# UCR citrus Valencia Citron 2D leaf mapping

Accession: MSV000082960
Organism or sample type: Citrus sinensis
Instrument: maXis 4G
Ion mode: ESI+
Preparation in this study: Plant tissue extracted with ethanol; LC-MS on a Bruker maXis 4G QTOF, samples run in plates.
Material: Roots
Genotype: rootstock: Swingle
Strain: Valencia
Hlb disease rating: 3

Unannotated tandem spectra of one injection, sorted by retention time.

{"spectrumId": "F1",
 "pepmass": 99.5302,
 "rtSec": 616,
 "masses": [78.996, 79.016, 88.003, 88.023, 92.948],
 "heights": [100, 74, 65, 94, 53]}

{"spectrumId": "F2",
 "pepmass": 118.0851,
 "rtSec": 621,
 "masses": [116.970, 117.960, 118.085],
 "heights": [4, 27, 100]}

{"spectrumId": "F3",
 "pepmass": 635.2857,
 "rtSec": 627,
 "masses": [418.218, 431.175, 446.191, 446.217, 447.213, 459.223, 473.196, 474.206, 475.209, 476.226, 491.198, 547.271, 548.266, 560.259, 575.264, 576.271, 607.296, 635.288],
 "heights": [3, 3, 4, 4, 4, 3, 6, 8, 4, 5, 4, 8, 3, 3, 26, 7, 8, 100]}

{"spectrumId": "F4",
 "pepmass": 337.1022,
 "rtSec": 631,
 "masses": [89.059, 116.985, 145.948, 170.975, 204.078, 216.035, 234.829, 245.068, 304.843, 305.928, 306.862, 306.875, 308.922, 317.910, 323.672, 331.211, 332.397, 337.106],
 "heights": [10, 8, 9, 11, 15, 8, 7, 9, 8, 8, 9, 12, 7, 10, 6, 17, 7, 100]}

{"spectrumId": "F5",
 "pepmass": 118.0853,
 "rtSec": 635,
 "masses": [107.020, 118.086],
 "heights": [6, 100]}

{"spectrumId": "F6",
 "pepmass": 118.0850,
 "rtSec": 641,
 "masses": [94.944, 118.085],
 "heights": [6, 100]}

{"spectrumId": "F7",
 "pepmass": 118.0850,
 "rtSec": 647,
 "masses": [76.931, 118.084],
 "heights": [4, 100]}

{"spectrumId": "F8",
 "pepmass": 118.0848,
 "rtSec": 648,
 "masses": [76.931, 85.943, 115.955, 118.085],
 "heights": [5, 10, 6, 100]}

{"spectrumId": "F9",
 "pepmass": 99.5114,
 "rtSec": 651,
 "masses": [93.761, 97.009, 98.008, 99.511],
 "heights": [18, 79, 39, 100]}

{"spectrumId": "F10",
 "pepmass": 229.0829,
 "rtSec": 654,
 "masses": [130.080, 130.964, 147.047, 163.965, 170.119, 175.034, 176.041, 178.097, 200.045, 201.055, 204.955, 213.054, 214.084, 229.083],
 "heights": [7, 6, 5, 5, 7, 7, 5, 10, 6, 8, 6, 5, 9, 100]}

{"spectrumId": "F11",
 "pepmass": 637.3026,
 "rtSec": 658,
 "masses": [240.935, 446.745, 464.250, 473.225, 499.211, 503.243, 533.230, 533.257, 559.268, 560.266, 561.270, 587.269, 605.947, 619.294, 620.293, 622.777, 634.870, 637.307],
 "heights": [4, 4, 4, 8, 10, 6, 4, 4, 25, 15, 4, 8, 4, 29, 11, 5, 6, 100]}

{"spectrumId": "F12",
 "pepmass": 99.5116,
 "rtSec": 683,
 "masses": [79.504, 97.010, 98.007, 99.510],
 "heights": [82, 97, 85, 100]}

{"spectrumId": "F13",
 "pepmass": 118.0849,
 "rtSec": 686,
 "masses": [76.930, 97.004, 106.013, 118.085],
 "heights": [3, 4, 5, 100]}

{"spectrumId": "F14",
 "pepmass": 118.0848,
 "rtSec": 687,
 "masses": [76.933, 94.943, 112.953, 114.950, 118.085],
 "heights": [6, 19, 5, 3, 100]}

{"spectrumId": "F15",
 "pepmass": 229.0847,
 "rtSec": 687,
 "masses": [143.001, 145.881, 145.955, 150.090, 159.078, 163.963, 179.043, 182.165, 187.036, 204.986, 211.062, 211.850, 212.948, 213.056, 213.088, 214.040, 214.058, 229.087],
 "heights": [9, 8, 9, 10, 12, 6, 10, 8, 16, 22, 7, 9, 15, 7, 7, 10, 18, 100]}

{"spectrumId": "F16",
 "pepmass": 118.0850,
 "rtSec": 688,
 "masses": [94.943, 108.035, 118.085],
 "heights": [10, 9, 100]}

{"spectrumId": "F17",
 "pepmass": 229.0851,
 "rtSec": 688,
 "masses": [118.927, 123.112, 145.942, 158.073, 159.091, 160.083, 163.929, 172.091, 175.038, 187.036, 188.977, 197.058, 204.988, 213.055, 214.060, 214.077, 229.087],
 "heights": [13, 17, 6, 11, 13, 14, 15, 14, 8, 9, 10, 8, 6, 5, 8, 11, 100]}

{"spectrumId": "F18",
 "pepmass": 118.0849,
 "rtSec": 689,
 "masses": [75.948, 76.931, 93.942, 94.940, 106.016, 118.084],
 "heights": [4, 8, 4, 4, 7, 100]}

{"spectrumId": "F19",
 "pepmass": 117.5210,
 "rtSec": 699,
 "masses": [94.943, 111.955, 115.962],
 "heights": [100, 92, 71]}

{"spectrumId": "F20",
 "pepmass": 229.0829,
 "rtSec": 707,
 "masses": [118.967, 128.058, 131.040, 141.063, 162.973, 163.960, 170.884, 175.042, 183.074, 186.979, 188.118, 204.991, 213.043, 214.058, 215.070, 229.083],
 "heights": [11, 9, 5, 10, 9, 10, 8, 18, 9, 13, 8, 6, 7, 8, 5, 100]}

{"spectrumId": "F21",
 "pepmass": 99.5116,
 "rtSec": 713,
 "masses": [87.991, 88.006, 97.009, 98.011],
 "heights": [41, 72, 100, 43]}

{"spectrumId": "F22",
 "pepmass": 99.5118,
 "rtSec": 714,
 "masses": [83.997, 88.005, 92.949, 97.010],
 "heights": [21, 51, 36, 100]}

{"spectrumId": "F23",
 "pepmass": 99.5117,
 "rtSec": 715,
 "masses": [79.995, 83.089, 88.003, 97.008],
 "heights": [36, 43, 47, 100]}

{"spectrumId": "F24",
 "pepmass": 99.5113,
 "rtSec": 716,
 "masses": [88.003, 97.009, 97.997],
 "heights": [10, 100, 5]}

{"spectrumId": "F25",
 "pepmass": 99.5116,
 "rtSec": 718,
 "masses": [88.004, 97.008, 99.511],
 "heights": [7, 86, 100]}

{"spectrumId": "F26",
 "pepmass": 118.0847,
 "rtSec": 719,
 "masses": [76.917, 76.930, 112.946, 118.084],
 "heights": [5, 14, 6, 100]}

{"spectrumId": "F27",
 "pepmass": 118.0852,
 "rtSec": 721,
 "masses": [76.934, 89.059, 98.960, 112.954, 115.966, 118.087],
 "heights": [4, 5, 4, 3, 5, 100]}

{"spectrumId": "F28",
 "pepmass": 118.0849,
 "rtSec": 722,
 "masses": [76.933, 94.938, 118.085],
 "heights": [8, 7, 100]}

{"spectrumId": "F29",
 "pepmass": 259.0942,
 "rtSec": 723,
 "masses": [133.075, 175.040, 178.017, 189.049, 200.122, 205.053, 217.079, 227.071, 229.045, 229.178, 230.892, 232.076, 234.901, 235.894, 241.844, 243.062, 244.058, 259.092],
 "heights": [6, 8, 6, 11, 8, 8, 7, 12, 15, 6, 11, 8, 8, 13, 10, 7, 15, 100]}

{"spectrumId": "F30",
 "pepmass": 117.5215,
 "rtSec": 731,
 "masses": [75.945, 104.017, 113.022],
 "heights": [63, 100, 63]}

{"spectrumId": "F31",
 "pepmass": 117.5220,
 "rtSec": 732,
 "masses": [94.943, 105.938],
 "heights": [83, 100]}

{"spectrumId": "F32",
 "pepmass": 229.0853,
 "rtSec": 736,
 "masses": [81.067, 121.038, 130.972, 133.971, 145.094, 163.962, 165.065, 167.071, 171.066, 175.038, 184.083, 184.896, 186.064, 186.954, 186.979, 213.059, 227.060, 229.087],
 "heights": [13, 6, 6, 11, 6, 10, 10, 19, 6, 29, 10, 9, 8, 7, 9, 10, 7, 100]}

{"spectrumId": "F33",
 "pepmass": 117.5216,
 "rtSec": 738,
 "masses": [94.945, 115.940, 115.962],
 "heights": [67, 67, 100]}

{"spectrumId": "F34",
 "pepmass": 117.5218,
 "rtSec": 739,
 "masses": [94.942],
 "heights": [100]}

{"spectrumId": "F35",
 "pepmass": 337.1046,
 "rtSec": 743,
 "masses": [82.943, 103.077, 124.898, 226.957, 292.864, 298.125, 299.123, 308.904, 311.872, 315.851, 337.108],
 "heights": [8, 11, 8, 12, 7, 10, 8, 9, 7, 10, 100]}

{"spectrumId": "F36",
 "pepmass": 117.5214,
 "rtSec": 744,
 "masses": [94.943, 104.940],
 "heights": [41, 100]}

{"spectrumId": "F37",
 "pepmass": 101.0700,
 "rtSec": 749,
 "masses": [98.003, 101.070],
 "heights": [13, 100]}

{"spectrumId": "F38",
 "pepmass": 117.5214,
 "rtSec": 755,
 "masses": [94.941],
 "heights": [100]}

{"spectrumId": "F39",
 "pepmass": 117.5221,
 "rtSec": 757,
 "masses": [76.935, 104.937],
 "heights": [100, 69]}

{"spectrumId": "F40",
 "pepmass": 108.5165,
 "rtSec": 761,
 "masses": [95.508, 99.510, 108.517],
 "heights": [19, 11, 100]}

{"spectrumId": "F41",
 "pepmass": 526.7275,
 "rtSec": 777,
 "masses": [99.117, 162.904, 164.898, 188.904, 190.901, 191.900, 198.887, 208.873, 240.035, 241.006, 254.982, 259.204, 284.816, 358.836, 488.993, 504.081, 505.892, 524.843],
 "heights": [9, 8, 9, 11, 100, 31, 8, 11, 9, 9, 8, 12, 9, 8, 9, 10, 9, 9]}

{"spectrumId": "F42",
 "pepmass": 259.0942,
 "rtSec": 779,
 "masses": [80.945, 90.957, 91.978, 116.971, 137.073, 147.044, 162.108, 165.070, 169.065, 179.127, 192.871, 203.030, 217.043, 221.025, 243.063, 244.893, 251.898, 259.098],
 "heights": [7, 5, 6, 5, 7, 6, 10, 6, 5, 8, 5, 5, 7, 9, 6, 9, 7, 100]}

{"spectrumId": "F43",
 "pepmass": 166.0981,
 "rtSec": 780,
 "masses": [83.058, 107.962, 113.069, 115.966, 124.042, 124.089, 125.081, 126.075, 133.058, 148.086, 150.088, 166.099],
 "heights": [21, 17, 16, 21, 16, 77, 27, 18, 12, 36, 16, 100]}

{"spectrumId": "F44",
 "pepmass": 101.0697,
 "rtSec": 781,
 "masses": [77.941, 89.000, 89.999, 97.005, 101.070],
 "heights": [4, 4, 4, 3, 100]}

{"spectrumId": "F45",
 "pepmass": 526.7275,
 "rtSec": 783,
 "masses": [90.969, 140.065, 153.067, 184.884, 190.902, 190.956, 191.903, 192.902, 196.856, 208.885, 208.910, 226.957, 263.888, 284.815, 304.800, 344.826, 523.427, 524.620],
 "heights": [8, 12, 10, 18, 100, 10, 26, 17, 11, 10, 9, 10, 11, 9, 8, 8, 9, 11]}

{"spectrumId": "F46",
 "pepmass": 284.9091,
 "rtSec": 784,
 "masses": [80.946, 139.142, 146.944, 186.020, 188.099, 215.890, 228.892, 231.877, 233.897, 238.878, 244.882, 256.885, 261.893, 262.870, 263.885, 278.900, 279.904, 283.166],
 "heights": [13, 11, 16, 12, 11, 15, 35, 11, 15, 18, 12, 30, 100, 12, 37, 14, 51, 12]}

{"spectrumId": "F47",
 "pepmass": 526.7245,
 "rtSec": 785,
 "masses": [98.915, 160.026, 180.879, 181.904, 190.902, 209.910, 223.907, 261.038, 283.823, 322.857, 323.159, 332.023, 358.986, 397.976, 428.849, 464.007, 468.986, 523.557],
 "heights": [11, 17, 16, 11, 100, 15, 11, 15, 12, 14, 11, 11, 11, 11, 11, 13, 11, 14]}

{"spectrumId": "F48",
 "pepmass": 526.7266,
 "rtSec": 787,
 "masses": [147.055, 162.902, 170.027, 177.054, 190.900, 191.898, 198.848, 208.908, 209.912, 225.079, 226.950, 231.930, 241.082, 352.678, 358.805, 386.154, 412.745, 466.978],
 "heights": [11, 9, 8, 15, 100, 16, 9, 29, 9, 9, 10, 8, 13, 8, 8, 9, 9, 9]}

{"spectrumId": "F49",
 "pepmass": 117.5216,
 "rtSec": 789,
 "masses": [75.054, 76.930],
 "heights": [100, 76]}

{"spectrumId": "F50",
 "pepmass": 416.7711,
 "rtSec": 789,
 "masses": [80.947, 82.945, 86.065, 177.157, 177.985, 178.881, 190.062, 282.834, 284.777, 284.811, 313.133, 346.949, 352.793, 367.445, 371.065, 374.799, 394.823, 414.369],
 "heights": [100, 10, 9, 9, 6, 11, 9, 7, 10, 9, 9, 8, 7, 6, 10, 7, 7, 11]}

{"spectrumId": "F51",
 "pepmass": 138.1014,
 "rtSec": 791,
 "masses": [98.894, 110.057, 116.974, 119.060, 126.968, 138.100],
 "heights": [7, 7, 26, 7, 7, 100]}

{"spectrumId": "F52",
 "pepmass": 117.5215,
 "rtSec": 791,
 "masses": [94.941, 100.037],
 "heights": [36, 100]}

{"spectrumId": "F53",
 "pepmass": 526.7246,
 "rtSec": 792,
 "masses": [125.144, 162.902, 184.886, 190.901, 191.904, 215.095, 260.839, 268.820, 294.937, 340.781, 344.165, 356.820, 394.774, 422.927, 449.762, 461.859, 493.305, 524.608],
 "heights": [16, 13, 16, 100, 30, 13, 10, 10, 12, 10, 10, 12, 15, 10, 11, 17, 11, 10]}

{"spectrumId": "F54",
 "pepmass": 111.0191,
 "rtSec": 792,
 "masses": [88.004, 88.999, 97.009, 98.008, 100.013, 106.014, 107.015, 108.994, 109.017, 109.133],
 "heights": [39, 3, 100, 10, 6, 49, 14, 6, 7, 3]}

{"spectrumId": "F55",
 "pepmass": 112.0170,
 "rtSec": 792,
 "masses": [88.003, 89.001, 94.065, 97.009, 98.007, 99.007, 100.011, 101.007, 106.015, 107.013, 108.011, 109.016, 110.013],
 "heights": [31, 17, 3, 100, 33, 3, 13, 8, 46, 23, 4, 10, 4]}

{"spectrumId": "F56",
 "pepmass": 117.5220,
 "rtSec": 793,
 "masses": [75.944, 76.932, 98.945, 99.944],
 "heights": [72, 76, 64, 100]}

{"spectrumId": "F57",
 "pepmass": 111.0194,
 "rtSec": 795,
 "masses": [79.000, 87.985, 88.003, 88.998, 93.052, 97.009, 98.006, 98.932, 100.014, 103.975, 105.864, 106.013, 109.017, 111.018],
 "heights": [16, 7, 53, 6, 9, 100, 26, 6, 15, 6, 2, 51, 13, 12]}

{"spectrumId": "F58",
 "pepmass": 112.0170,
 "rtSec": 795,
 "masses": [85.065, 88.002, 89.000, 97.009, 97.983, 98.007, 99.005, 100.012, 101.010, 106.013, 106.043, 107.012, 108.006, 109.016, 110.017, 112.015],
 "heights": [3, 14, 10, 100, 4, 35, 3, 10, 8, 58, 3, 22, 4, 9, 20, 9]}

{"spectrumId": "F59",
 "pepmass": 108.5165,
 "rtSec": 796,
 "masses": [75.735, 88.002, 106.018, 108.519],
 "heights": [18, 49, 42, 100]}

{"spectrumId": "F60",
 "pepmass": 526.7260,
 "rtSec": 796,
 "masses": [139.046, 184.012, 190.899, 191.166, 191.892, 208.913, 208.996, 301.803, 313.932, 358.797, 361.755, 412.754, 435.725, 447.187, 501.899, 523.600, 524.337, 524.829],
 "heights": [10, 10, 100, 9, 11, 26, 10, 11, 9, 10, 12, 9, 9, 10, 10, 16, 10, 9]}

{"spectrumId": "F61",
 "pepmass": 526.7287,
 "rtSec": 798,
 "masses": [80.946, 142.881, 146.908, 148.086, 169.073, 188.078, 190.902, 191.908, 208.914, 209.908, 226.944, 317.233, 359.134, 474.040, 479.840, 480.739, 523.601, 524.840],
 "heights": [7, 5, 7, 6, 8, 6, 100, 7, 22, 7, 8, 8, 6, 6, 6, 5, 7, 8]}

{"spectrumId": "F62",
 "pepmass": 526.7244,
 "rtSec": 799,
 "masses": [80.949, 183.869, 184.885, 190.899, 191.896, 192.900, 206.915, 208.914, 209.907, 210.915, 231.918, 264.095, 281.922, 343.055, 351.952, 390.847, 443.722, 485.169],
 "heights": [9, 7, 9, 100, 10, 7, 8, 25, 11, 11, 9, 6, 7, 8, 7, 12, 7, 6]}

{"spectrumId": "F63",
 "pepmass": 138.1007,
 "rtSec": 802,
 "masses": [79.053, 80.948, 96.083, 97.077, 120.047, 121.074, 122.066, 138.102],
 "heights": [9, 8, 6, 4, 10, 15, 4, 100]}

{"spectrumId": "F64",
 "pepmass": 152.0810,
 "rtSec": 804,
 "masses": [136.100, 152.079],
 "heights": [6, 100]}

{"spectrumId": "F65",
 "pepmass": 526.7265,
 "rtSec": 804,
 "masses": [140.977, 188.905, 190.899, 191.896, 192.902, 199.137, 208.909, 222.978, 240.899, 243.847, 246.985, 274.880, 284.920, 303.860, 304.975, 342.772, 371.815, 523.602],
 "heights": [5, 6, 100, 11, 8, 7, 12, 5, 5, 5, 6, 7, 6, 5, 5, 6, 5, 10]}

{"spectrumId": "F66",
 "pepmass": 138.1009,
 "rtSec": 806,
 "masses": [92.052, 94.060, 95.944, 134.983, 138.102],
 "heights": [9, 11, 11, 13, 100]}

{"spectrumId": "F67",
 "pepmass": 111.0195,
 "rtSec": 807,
 "masses": [74.937, 83.053, 83.997, 84.055, 88.004, 89.001, 97.008, 97.065, 98.006, 98.996, 100.012, 104.956, 106.013, 107.012, 109.017, 111.020],
 "heights": [10, 7, 13, 3, 88, 26, 100, 11, 42, 8, 7, 7, 56, 26, 28, 9]}

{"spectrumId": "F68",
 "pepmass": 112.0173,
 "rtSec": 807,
 "masses": [78.997, 83.999, 88.004, 89.003, 97.009, 98.007, 100.000, 100.014, 101.012, 102.031, 104.950, 106.015, 107.011, 109.001, 109.017, 110.015],
 "heights": [5, 6, 41, 5, 100, 37, 5, 6, 4, 2, 4, 68, 25, 4, 11, 8]}

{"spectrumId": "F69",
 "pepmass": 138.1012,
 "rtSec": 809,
 "masses": [96.079, 97.063, 110.077, 118.029, 121.078, 138.100],
 "heights": [8, 6, 7, 9, 5, 100]}

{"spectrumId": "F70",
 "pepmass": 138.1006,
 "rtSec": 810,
 "masses": [97.081, 98.095, 100.068, 115.964, 120.964, 121.046, 121.060, 138.102],
 "heights": [6, 7, 10, 10, 7, 5, 6, 100]}

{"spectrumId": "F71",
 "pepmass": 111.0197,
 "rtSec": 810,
 "masses": [88.003, 97.009, 98.000, 100.013, 106.015, 108.965, 109.019, 111.021],
 "heights": [58, 100, 6, 14, 38, 3, 18, 8]}

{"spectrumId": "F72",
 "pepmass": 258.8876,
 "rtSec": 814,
 "masses": [80.947, 90.975, 116.884, 123.092, 136.077, 144.091, 158.063, 188.071, 202.024, 203.095, 216.126, 217.058, 217.894, 223.100, 229.044, 231.102, 243.069, 244.043],
 "heights": [73, 88, 73, 59, 66, 54, 59, 61, 61, 59, 59, 95, 63, 51, 100, 59, 95, 83]}

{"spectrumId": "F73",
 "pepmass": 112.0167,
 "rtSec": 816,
 "masses": [78.995, 83.060, 88.003, 89.001, 90.002, 97.009, 98.006, 99.006, 100.012, 102.958, 103.060, 105.127, 106.013, 107.011, 108.015, 109.021, 110.015, 112.016],
 "heights": [16, 7, 41, 15, 7, 100, 65, 14, 27, 13, 7, 7, 79, 44, 9, 23, 19, 10]}

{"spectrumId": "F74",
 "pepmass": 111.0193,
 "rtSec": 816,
 "masses": [78.996, 83.057, 88.004, 94.059, 97.009, 98.005, 98.866, 98.880, 106.014, 106.094, 106.997, 107.013, 109.019, 111.022],
 "heights": [6, 5, 49, 5, 100, 10, 4, 5, 32, 6, 5, 6, 17, 4]}
